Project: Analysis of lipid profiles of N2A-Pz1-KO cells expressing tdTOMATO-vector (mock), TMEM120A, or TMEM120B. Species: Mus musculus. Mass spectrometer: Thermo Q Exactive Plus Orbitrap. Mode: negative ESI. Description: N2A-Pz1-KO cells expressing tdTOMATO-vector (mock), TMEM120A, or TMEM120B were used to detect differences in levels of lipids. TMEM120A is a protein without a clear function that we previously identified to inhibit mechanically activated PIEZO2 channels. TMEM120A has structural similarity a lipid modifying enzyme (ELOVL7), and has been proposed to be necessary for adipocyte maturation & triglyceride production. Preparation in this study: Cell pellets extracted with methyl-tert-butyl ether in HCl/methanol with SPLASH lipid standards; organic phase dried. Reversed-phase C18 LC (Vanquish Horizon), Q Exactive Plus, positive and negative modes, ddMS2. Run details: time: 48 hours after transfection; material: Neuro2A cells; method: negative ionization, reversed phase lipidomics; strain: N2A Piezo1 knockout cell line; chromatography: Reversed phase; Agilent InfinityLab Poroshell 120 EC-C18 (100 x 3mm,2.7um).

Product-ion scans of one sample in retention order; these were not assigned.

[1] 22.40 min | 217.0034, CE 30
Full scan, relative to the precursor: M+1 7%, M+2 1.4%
59.014[100]
132.982[2]
174.993[41]
217.003[43]

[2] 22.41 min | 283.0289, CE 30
59.014[42]
97.033[4]
157.036[7]
200.944[22]
201.026[100]

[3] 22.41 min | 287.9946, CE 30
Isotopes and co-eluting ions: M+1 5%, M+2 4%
59.014[100]
97.027[6]
97.034[7]
120.067[3]
158.939[7]
203.974[9]
227.973[9]

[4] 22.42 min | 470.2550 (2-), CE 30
72.812[11]
72.816[11]
78.959[45]
96.970[30]
97.029[10]
141.017[30]
142.021[10]
152.996[15]
223.001[12]
241.012[36]
279.234[14]
281.249[100]
282.252[11]
338.135[8]

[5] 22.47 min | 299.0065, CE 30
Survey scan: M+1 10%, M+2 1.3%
59.014[34]
174.993[20]
217.003[100]

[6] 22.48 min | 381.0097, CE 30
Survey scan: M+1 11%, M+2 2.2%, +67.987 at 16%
59.014[12]
97.032[2]
174.993[10]
216.982[4]
217.003[100]

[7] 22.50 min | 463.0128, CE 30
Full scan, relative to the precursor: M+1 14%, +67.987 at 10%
59.014[10]
79.974[2]
174.992[5]
201.026[5]
216.982[4]
217.003[100]
299.006[12]

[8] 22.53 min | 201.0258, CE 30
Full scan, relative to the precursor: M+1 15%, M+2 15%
59.014[100]
157.036[8]
159.015[5]
201.026[25]

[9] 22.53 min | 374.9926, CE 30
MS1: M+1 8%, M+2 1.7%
59.014[23]
174.992[15]
216.982[4]
217.003[100]
374.992[4]

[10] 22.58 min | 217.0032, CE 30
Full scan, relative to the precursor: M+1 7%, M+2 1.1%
59.014[100]
132.982[2]
174.993[43]
217.003[43]

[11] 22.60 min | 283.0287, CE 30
59.014[49]
80.061[2]
97.032[4]
157.036[5]
159.015[3]
200.944[4]
201.026[100]
241.985[2]

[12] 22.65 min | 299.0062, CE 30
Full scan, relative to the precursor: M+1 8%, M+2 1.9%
59.014[33]
174.993[19]
217.003[100]

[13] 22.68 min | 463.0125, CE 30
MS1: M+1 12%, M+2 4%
59.014[9]
97.028[4]
116.986[4]
174.993[7]
217.003[100]
299.007[13]
431.839[4]

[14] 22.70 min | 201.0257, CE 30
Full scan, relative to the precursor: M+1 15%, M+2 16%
59.014[100]
157.036[7]
159.015[5]
201.026[24]

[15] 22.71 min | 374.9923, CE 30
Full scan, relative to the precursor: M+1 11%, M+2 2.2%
59.014[21]
174.993[14]
217.003[100]
374.992[5]

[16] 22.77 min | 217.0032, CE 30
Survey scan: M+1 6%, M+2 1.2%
59.014[100]
174.993[42]
217.003[45]

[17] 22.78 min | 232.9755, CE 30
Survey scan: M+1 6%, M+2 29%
59.014[100]
188.985[14]
232.974[8]

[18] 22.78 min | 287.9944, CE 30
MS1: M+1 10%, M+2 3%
59.014[100]
71.952[17]
97.028[5]
97.033[3]
113.137[2]
158.939[5]
185.962[3]
203.973[9]
227.974[7]
287.995[4]

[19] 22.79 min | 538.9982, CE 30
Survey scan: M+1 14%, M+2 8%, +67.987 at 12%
59.014[9]
97.030[18]
174.992[10]
211.760[7]
217.003[100]
232.164[7]
234.146[7]
374.993[64]
416.097[11]

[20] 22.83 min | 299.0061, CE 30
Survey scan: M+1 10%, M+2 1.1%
59.014[35]
140.995[3]
174.993[19]
217.003[100]

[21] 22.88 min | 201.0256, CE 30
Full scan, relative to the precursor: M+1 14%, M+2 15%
59.014[100]
157.036[8]
159.015[4]
201.026[25]

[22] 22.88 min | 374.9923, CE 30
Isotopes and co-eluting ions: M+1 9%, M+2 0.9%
59.014[24]
174.993[16]
217.003[100]
374.993[4]

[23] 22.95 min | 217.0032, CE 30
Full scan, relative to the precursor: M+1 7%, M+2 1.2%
59.014[100]
174.993[42]
217.003[42]

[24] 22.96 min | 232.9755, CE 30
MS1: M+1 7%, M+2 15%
59.014[100]
188.986[13]
232.975[9]

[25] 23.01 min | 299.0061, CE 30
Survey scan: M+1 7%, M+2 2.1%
59.014[34]
140.995[3]
174.993[20]
217.003[100]

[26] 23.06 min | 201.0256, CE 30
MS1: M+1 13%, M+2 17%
59.014[100]
157.036[9]
159.015[5]
182.952[2]
201.026[26]

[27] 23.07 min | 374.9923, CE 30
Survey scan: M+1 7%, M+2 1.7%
59.014[21]
174.992[12]
217.003[100]
374.992[6]

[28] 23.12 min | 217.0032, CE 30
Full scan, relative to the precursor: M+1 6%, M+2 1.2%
59.014[100]
132.982[2]
174.993[45]
217.003[45]

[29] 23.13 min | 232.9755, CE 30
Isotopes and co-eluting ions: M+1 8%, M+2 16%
59.014[100]
188.985[12]
232.975[9]

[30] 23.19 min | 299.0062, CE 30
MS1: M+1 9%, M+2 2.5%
59.014[34]
140.995[3]
174.993[18]
217.003[100]

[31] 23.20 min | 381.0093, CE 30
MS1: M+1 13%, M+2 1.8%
59.014[17]
97.030[3]
139.068[2]
174.993[7]
216.982[3]
217.003[100]

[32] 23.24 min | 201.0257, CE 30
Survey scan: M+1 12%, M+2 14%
59.014[100]
157.036[8]
159.015[4]
182.952[2]
201.026[25]

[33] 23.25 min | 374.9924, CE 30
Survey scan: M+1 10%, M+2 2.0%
59.014[26]
174.993[16]
217.003[100]
374.992[5]

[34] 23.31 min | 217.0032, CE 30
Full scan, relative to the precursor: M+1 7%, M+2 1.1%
59.014[100]
174.993[42]
217.003[43]

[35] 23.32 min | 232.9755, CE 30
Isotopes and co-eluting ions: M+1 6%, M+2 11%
59.014[100]
188.986[14]
232.975[8]

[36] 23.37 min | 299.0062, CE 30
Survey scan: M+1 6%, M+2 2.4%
59.014[35]
140.996[3]
174.993[20]
217.003[100]

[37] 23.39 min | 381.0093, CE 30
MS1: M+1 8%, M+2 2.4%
59.014[14]
97.029[4]
174.992[9]
217.003[100]
299.008[2]

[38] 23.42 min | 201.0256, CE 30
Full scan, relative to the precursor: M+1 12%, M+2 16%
59.014[100]
157.036[8]
159.015[5]
182.952[2]
201.026[25]

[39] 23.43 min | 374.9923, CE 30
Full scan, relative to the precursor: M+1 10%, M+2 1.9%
59.014[22]
174.993[14]
217.003[100]
374.990[4]

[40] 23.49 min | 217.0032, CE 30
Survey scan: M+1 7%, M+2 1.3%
59.014[100]
174.992[43]
217.003[43]

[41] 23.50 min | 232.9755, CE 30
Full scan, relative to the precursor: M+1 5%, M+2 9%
59.014[100]
188.985[15]
232.974[9]

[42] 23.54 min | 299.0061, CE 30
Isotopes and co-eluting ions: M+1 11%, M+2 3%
59.014[36]
140.995[4]
174.993[20]
217.003[100]

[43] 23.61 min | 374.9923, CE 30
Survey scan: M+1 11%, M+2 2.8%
59.014[25]
174.993[14]
217.003[100]
374.992[6]

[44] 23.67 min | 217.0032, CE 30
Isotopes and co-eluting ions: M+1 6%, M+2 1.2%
59.014[100]
132.982[2]
174.993[42]
217.003[43]

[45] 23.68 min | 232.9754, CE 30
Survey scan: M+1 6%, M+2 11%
59.014[100]
188.985[14]
232.975[9]

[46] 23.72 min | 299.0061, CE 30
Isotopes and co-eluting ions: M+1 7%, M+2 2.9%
59.014[33]
140.995[3]
174.993[19]
217.003[100]

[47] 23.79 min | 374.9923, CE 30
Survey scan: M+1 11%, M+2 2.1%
59.014[25]
174.993[13]
217.003[100]
296.935[2]
374.993[5]

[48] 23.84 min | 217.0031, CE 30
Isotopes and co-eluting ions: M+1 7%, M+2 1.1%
59.014[100]
174.993[40]
217.003[43]

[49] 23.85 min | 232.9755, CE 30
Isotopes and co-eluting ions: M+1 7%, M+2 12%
59.014[100]
188.985[13]
232.975[9]

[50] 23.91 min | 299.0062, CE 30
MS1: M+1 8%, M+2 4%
59.014[38]
140.995[4]
174.993[18]
217.003[100]

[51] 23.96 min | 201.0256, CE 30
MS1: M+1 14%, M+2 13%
59.014[100]
157.036[8]
159.015[5]
182.952[2]
201.026[26]

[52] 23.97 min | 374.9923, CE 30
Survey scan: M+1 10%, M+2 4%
59.014[25]
97.030[3]
174.993[13]
217.003[100]
374.994[6]
